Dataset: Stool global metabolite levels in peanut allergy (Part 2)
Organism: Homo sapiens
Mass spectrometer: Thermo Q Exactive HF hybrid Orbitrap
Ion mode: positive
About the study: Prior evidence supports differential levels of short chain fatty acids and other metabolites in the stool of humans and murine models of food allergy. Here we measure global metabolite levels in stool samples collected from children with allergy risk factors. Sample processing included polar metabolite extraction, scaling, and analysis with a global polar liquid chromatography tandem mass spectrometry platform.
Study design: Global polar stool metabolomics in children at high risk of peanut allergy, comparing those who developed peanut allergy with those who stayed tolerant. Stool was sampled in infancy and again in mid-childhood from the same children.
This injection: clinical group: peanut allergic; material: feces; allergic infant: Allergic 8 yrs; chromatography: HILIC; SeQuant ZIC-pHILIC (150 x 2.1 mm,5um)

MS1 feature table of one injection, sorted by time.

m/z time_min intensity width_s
235.1807 0.16 6.1e7 9
83.0611 0.19 1.9e6 13
171.1494 0.21 6.7e5 109
100.0763 0.24 1.4e6 20
114.0918 0.33 1.9e6 155
144.9823 1.02 1.5e6 155
146.9805 1.41 6.3e5 148
135.1018 1.53 9.9e5 150
128.9538 2.10 2.3e6 147
168.9462 2.10 6.1e5 132
212.0952 2.61 4.7e6 146
171.1130 2.64 7.1e5 152
371.3158 2.79 8.4e6 14
388.3424 2.79 7.0e6 14
338.3420 2.82 7.1e5 14
299.2583 2.84 1.1e7 14
316.2849 2.88 1.5e7 15
318.3005 2.88 3.6e6 14
174.1281 2.88 2.4e6 16
283.2635 2.88 2.3e6 14
314.2694 2.88 1.9e6 12
393.2867 2.88 8.1e5 18
297.2428 2.90 7.8e6 14
279.2322 2.90 4.2e6 14
295.2272 2.90 3.9e6 14
288.2536 2.90 3.6e6 12
271.2270 2.90 2.8e6 12
330.2642 2.90 1.4e6 10
259.1908 2.90 1.2e6 12
478.2812 2.90 1.1e6 12
305.2115 2.90 1.0e6 24
393.2855 2.90 9.3e5 15
300.2900 2.90 6.5e5 13
332.2800 2.93 7.8e5 13
404.2071 2.99 1.8e7 16
387.1806 2.99 4.6e6 14
149.0237 2.99 1.4e6 11
223.0968 3.02 8.6e6 12
177.0549 3.02 3.5e6 11
243.1832 3.02 9.3e5 16
317.2695 3.02 6.0e5 12
288.1058 3.04 1.3e6 12
313.2376 3.06 3.7e6 10
116.0533 3.06 9.9e5 13
316.2125 3.06 6.6e5 10
300.1597 3.09 9.5e6 16
199.1808 3.14 1.7e6 12
229.1372 3.17 1.1e7 12
187.1265 3.19 8.7e6 12
225.1963 3.19 7.7e6 13
333.2637 3.19 2.8e6 10
178.0358 3.19 7.4e5 9
212.1285 3.23 1.8e6 12
194.1179 3.23 8.3e5 12
213.1598 3.26 5.7e7 11
210.1128 3.26 3.0e6 11
337.2120 3.26 1.9e6 12
171.1492 3.29 2.7e7 13
335.1967 3.29 1.3e6 10
422.3096 3.29 9.0e5 17
520.3312 3.29 6.9e5 13
476.3054 3.31 1.3e6 13
520.3350 3.31 7.2e5 13
399.2289 3.31 6.8e5 11
476.3078 3.34 1.2e6 13
422.3120 3.34 1.0e6 13
595.3494 3.37 8.4e7 15
214.1438 3.37 3.3e6 10
432.2798 3.37 2.1e6 12
399.2264 3.37 5.9e5 15
307.2015 3.40 4.6e7 11
221.0744 3.40 5.2e6 12
593.3345 3.40 4.6e6 12
388.2541 3.40 2.3e6 10
234.1336 3.42 8.8e6 9
305.1860 3.42 5.3e6 10
594.3345 3.42 8.3e5 17
344.2277 3.46 4.0e6 9
245.1860 3.46 4.0e6 9
157.1337 3.46 2.6e6 9
159.1131 3.46 1.1e6 9
156.1022 3.46 7.2e5 9
222.1125 3.46 6.2e5 20
180.1020 3.49 4.3e6 11
339.1916 3.49 3.3e6 9
300.2017 3.52 1.2e7 7
321.1808 3.52 8.0e6 9
184.0605 3.52 6.8e6 11
182.0814 3.52 9.7e5 22
611.3419 3.52 8.0e5 13
346.2593 3.52 6.5e5 14
283.1749 3.52 5.8e5 11
502.2955 3.54 2.5e8 14
256.1754 3.54 1.2e7 9
239.1489 3.54 3.9e6 9
319.1654 3.54 1.5e6 9
611.3464 3.54 7.8e5 11
505.3027 3.54 7.5e5 14
502.5028 3.54 6.2e5 9
231.1704 3.57 4.2e6 12
468.3073 3.57 2.8e6 9
323.1963 3.57 1.3e6 9
187.1443 3.57 9.1e5 14
488.2788 3.57 7.4e5 9
307.1658 3.57 6.7e5 12
502.0935 3.57 6.3e5 14
325.1758 3.61 2.3e6 11
518.2906 3.61 1.7e6 12
229.1435 3.61 7.5e5 19
488.2815 3.61 5.8e5 12
196.1446 3.61 5.8e5 14
158.1177 3.64 1.2e7 15
186.1127 3.64 7.7e5 29
211.1331 3.64 7.4e5 23
185.1286 3.69 2.1e6 19
212.1494 3.69 1.4e6 19
195.1229 3.72 2.8e6 22
188.1284 3.72 8.4e5 28
134.0602 3.75 4.5e6 11
114.0917 3.79 1.1e7 16
145.0973 3.79 3.2e6 14
144.1022 3.79 5.8e5 16
143.1182 3.82 1.1e6 15
238.0710 3.87 1.5e6 20
212.0952 3.89 5.0e6 25
173.1286 3.89 4.9e6 20
235.1079 3.89 3.5e6 17
182.1290 3.89 2.4e6 19
217.1548 3.89 9.5e5 35
342.1541 3.89 7.4e5 29
171.1131 3.89 5.9e5 110
194.0814 3.91 8.1e5 21
271.0811 3.96 1.6e7 19
288.1077 3.96 1.4e7 18
219.0866 3.96 1.7e6 15
220.1180 3.98 2.3e6 18
293.0625 3.98 1.8e6 23
100.0579 3.98 5.8e5 6
111.0444 4.00 1.2e6 15
151.0966 4.08 7.0e5 10
342.1554 4.08 6.2e5 13
100.0582 4.10 1.5e6 11
132.1021 4.10 1.3e6 20
141.1024 4.10 7.9e5 20
100.0762 4.12 2.5e8 20
199.1442 4.14 9.5e6 11
100.0942 4.17 1.5e6 13
151.0967 4.17 7.5e5 7
168.1233 4.19 7.4e5 24
132.1022 4.21 1.6e6 16
100.0944 4.21 1.3e6 4
100.0589 4.21 7.8e5 6
151.0968 4.25 8.1e5 7
220.1184 4.25 6.0e5 7
238.0712 4.25 5.8e5 33
168.1133 4.27 4.2e6 25
96.0450 4.31 1.4e6 13
169.0973 4.40 1.0e7 25
118.0866 4.40 2.9e6 22
217.1551 4.40 8.9e5 27
180.0659 4.40 7.1e5 22
131.0817 4.49 1.2e7 19
190.0501 4.49 4.4e6 33
182.0815 4.49 2.4e6 24
88.0764 4.49 1.2e6 19
159.1132 4.51 1.2e6 20
89.0716 4.55 4.7e6 18
144.9823 4.64 5.5e6 15
155.0816 4.70 8.8e6 23
123.0556 4.70 5.4e6 17
176.0921 4.70 7.4e5 25
190.0866 4.70 6.9e5 28
140.0708 4.85 3.8e6 18
160.0970 4.87 4.9e7 24
151.0967 4.87 3.4e6 21
174.1127 4.87 2.6e6 78
154.0976 4.89 1.8e7 24
319.1287 4.89 1.1e6 22
162.0585 4.91 1.4e6 27
319.1297 4.91 9.0e5 20
258.1451 4.91 6.9e5 21
213.1237 4.91 6.0e5 29
168.1233 4.93 2.2e6 20
157.0976 4.93 6.3e5 32
254.1026 4.96 9.7e5 22
69.0455 4.98 2.6e6 15
172.0971 4.98 8.3e5 46
200.0920 5.02 3.1e6 29
104.0711 5.02 1.2e6 23
227.1503 5.02 6.0e5 28
250.1287 5.02 5.8e5 23
142.0865 5.04 2.9e6 48
203.1393 5.11 4.3e6 41
142.0977 5.11 3.8e6 21
199.1080 5.16 1.9e6 26
184.0972 5.16 9.2e5 31
166.0866 5.18 7.1e5 23
116.0710 5.20 2.1e7 19
202.1803 5.27 4.6e6 31
126.0552 5.27 2.2e6 24
173.0812 5.27 1.8e6 19
180.0658 5.27 1.3e6 27
151.0618 5.27 1.1e6 15
191.0918 5.27 1.0e6 20
226.1286 5.30 9.9e6 20
224.1032 5.30 2.1e6 19
231.0842 5.30 1.3e6 19
186.0763 5.36 4.5e6 32
233.1498 5.36 1.2e6 31
252.1086 5.36 9.3e5 24
230.1025 5.38 3.9e6 20
124.0643 5.43 7.4e5 6
124.0396 5.50 1.6e8 27
214.0476 5.50 2.6e6 25
148.0970 5.50 1.3e6 23
308.1349 5.50 6.8e5 32
240.0867 5.52 2.1e6 19
125.0429 5.56 1.1e7 27
124.0155 5.56 5.9e5 8
192.0657 5.58 5.9e7 29
146.0601 5.58 9.1e6 26
158.0813 5.58 6.3e6 31
168.0657 5.58 5.1e6 17
174.0553 5.58 1.6e6 25
185.0925 5.58 6.1e5 35
308.1325 5.58 5.8e5 35
124.0146 5.60 6.8e5 8
113.0714 5.65 2.8e6 16
186.1239 5.67 4.1e6 20
133.0974 5.67 2.7e6 16
182.0815 5.67 9.9e5 27
125.0713 5.67 6.9e5 12
128.0822 5.69 5.7e5 16
169.0611 5.74 1.2e6 18
204.1233 5.74 7.3e5 31
170.0813 5.78 6.9e6 26
212.0951 5.78 6.1e6 35
254.1025 5.78 3.4e6 18
88.0763 5.78 1.5e6 16
229.1186 5.78 1.4e6 51
218.1027 5.78 7.3e5 27
178.0900 5.81 1.9e6 20
190.1076 5.85 6.3e6 40
178.1075 5.85 5.7e6 27
155.0818 5.85 1.2e6 29
264.1445 5.87 8.2e5 20
116.0710 5.90 2.9e7 20
236.1130 5.96 4.6e6 18
157.0976 5.96 8.1e5 20
204.0870 5.99 1.1e6 23
178.0537 5.99 7.1e5 30
134.0814 6.01 2.8e6 17
219.0868 6.01 9.4e5 30
154.0500 6.03 1.1e7 25
268.1041 6.03 9.1e6 19
188.0919 6.03 7.1e6 32
189.1236 6.03 4.1e6 39
203.1028 6.03 3.0e6 25
256.1171 6.03 7.5e5 18
256.1392 6.03 7.1e5 21
202.1077 6.12 8.0e5 43
256.1185 6.12 6.6e5 22
160.0970 6.14 1.1e7 31
200.0919 6.14 8.3e6 22
100.0762 6.14 5.3e6 28
144.0771 6.14 6.8e5 16
300.1543 6.16 7.5e5 44
187.0828 6.18 1.3e7 17
172.0970 6.18 2.7e6 32
300.1561 6.18 7.5e5 44
220.1187 6.20 6.8e7 28
160.1333 6.20 1.2e7 20
254.1235 6.20 8.4e6 32
167.0917 6.20 1.3e6 16
99.0559 6.20 1.1e6 14
128.0710 6.20 1.1e6 38
209.0649 6.20 1.0e6 16
259.0789 6.20 8.0e5 14
212.1129 6.28 3.4e6 18
217.0688 6.28 1.9e6 16
257.1133 6.28 6.5e5 20
167.0453 6.30 7.5e6 20
174.0764 6.30 3.1e6 21
180.1022 6.30 1.2e6 34
259.0790 6.34 6.1e5 15
156.0657 6.36 2.4e6 16
212.1029 6.36 7.6e5 41
204.1234 6.39 8.8e5 22
171.0766 6.41 2.7e7 25
231.1130 6.41 1.7e6 26
260.1599 6.41 6.8e5 23
136.0619 6.43 1.9e7 18
230.0485 6.45 2.4e6 14
219.1345 6.47 1.2e6 42
218.0851 6.47 8.3e5 18
164.0921 6.50 1.7e6 21
231.0845 6.50 8.5e5 16
242.1018 6.52 5.8e6 21
148.0970 6.52 4.8e6 17
132.0658 6.52 2.1e6 21
226.1286 6.52 8.7e5 17
208.1183 6.55 6.3e5 27
176.1284 6.57 1.4e6 22
211.1180 6.57 8.2e5 18
74.0608 6.62 8.4e5 13
240.0869 6.65 2.0e6 12
86.0607 6.67 2.5e6 21
166.0726 6.69 3.5e6 16
180.1232 6.69 3.5e6 11
215.1029 6.71 3.8e6 22
146.0813 6.73 1.2e7 25
182.0816 6.73 1.3e6 24
114.0666 6.73 1.3e6 17
194.0849 6.73 5.9e5 15
176.0920 6.80 4.8e6 23
158.0815 6.80 1.7e6 13
144.0659 6.80 1.5e6 30
208.0641 6.80 1.2e6 20
272.1134 6.80 7.6e5 17
143.0817 6.82 8.7e6 16
146.1178 6.82 6.3e5 17
214.1076 6.85 1.2e6 23
286.1384 6.85 5.8e5 13
162.0763 6.91 3.3e6 21
186.0876 6.91 8.5e5 20
280.1400 6.91 6.8e5 25
189.0735 6.93 4.4e6 18
286.1394 6.93 9.9e5 35
98.0970 6.93 6.1e5 17
144.1020 6.95 4.2e7 19
141.0659 7.02 1.1e8 23
166.0864 7.02 3.1e7 19
167.0913 7.02 2.0e7 18
115.0869 7.02 1.1e7 13
184.1181 7.02 7.0e6 19
120.0811 7.02 3.2e6 13
174.1127 7.02 2.4e6 18
175.1103 7.02 8.5e5 11
176.1135 7.05 2.2e7 16
129.1050 7.05 1.3e6 18
258.1548 7.05 1.1e6 10
151.0968 7.05 9.1e5 19
175.1106 7.05 8.6e5 12
158.0928 7.05 7.0e5 23
314.1218 7.05 6.1e5 40
164.0742 7.09 3.7e6 16
241.1282 7.11 3.5e6 14
263.1105 7.13 2.3e6 18
258.1549 7.13 1.7e6 11
286.1403 7.13 9.1e5 30
154.0726 7.13 8.0e5 19
314.1243 7.13 6.7e5 27
137.0459 7.15 1.3e8 20
159.0279 7.18 3.8e6 19
137.0754 7.18 6.0e5 7
138.0431 7.20 1.1e6 17
174.0762 7.23 2.3e7 24
292.1295 7.23 1.3e6 19
204.1233 7.25 4.0e6 15
147.0654 7.25 2.9e6 19
151.0426 7.25 2.0e6 20
183.0768 7.25 1.6e6 21
255.1340 7.31 6.9e6 17
112.0510 7.33 1.1e6 16
194.0815 7.35 7.5e5 22
111.0446 7.40 6.2e5 22
292.1293 7.46 7.1e5 10
176.0919 7.50 6.4e6 21
158.0815 7.53 2.8e6 25
137.0269 7.55 3.8e7 16
140.0707 7.55 4.9e6 17
119.0165 7.55 3.6e6 14
187.0797 7.55 2.0e6 36
144.1020 7.57 1.0e7 19
188.0919 7.57 2.7e6 30
206.1025 7.57 2.4e6 32
292.1295 7.57 1.3e6 11
190.1076 7.60 1.5e6 30
92.1109 7.60 1.2e6 15
132.1021 7.62 1.0e8 21
139.1192 7.62 2.0e7 18
168.0658 7.62 3.3e6 17
86.0971 7.62 3.1e6 17
200.1033 7.62 2.2e6 12
218.1025 7.62 8.4e5 51
186.0870 7.64 2.7e7 13
294.1183 7.67 9.9e6 11
198.0875 7.67 7.1e6 11
230.1137 7.67 3.3e6 11
276.1087 7.67 1.1e6 11
261.0946 7.70 7.4e6 15
276.1069 7.70 8.7e5 15
256.1391 7.72 1.5e7 14
189.1236 7.72 2.0e6 13
162.1128 7.72 1.8e6 15
129.0550 7.72 1.5e6 15
169.0974 7.72 1.2e6 16
239.1130 7.72 1.2e6 16
272.1135 7.72 9.6e5 25
81.0342 7.72 8.1e5 17
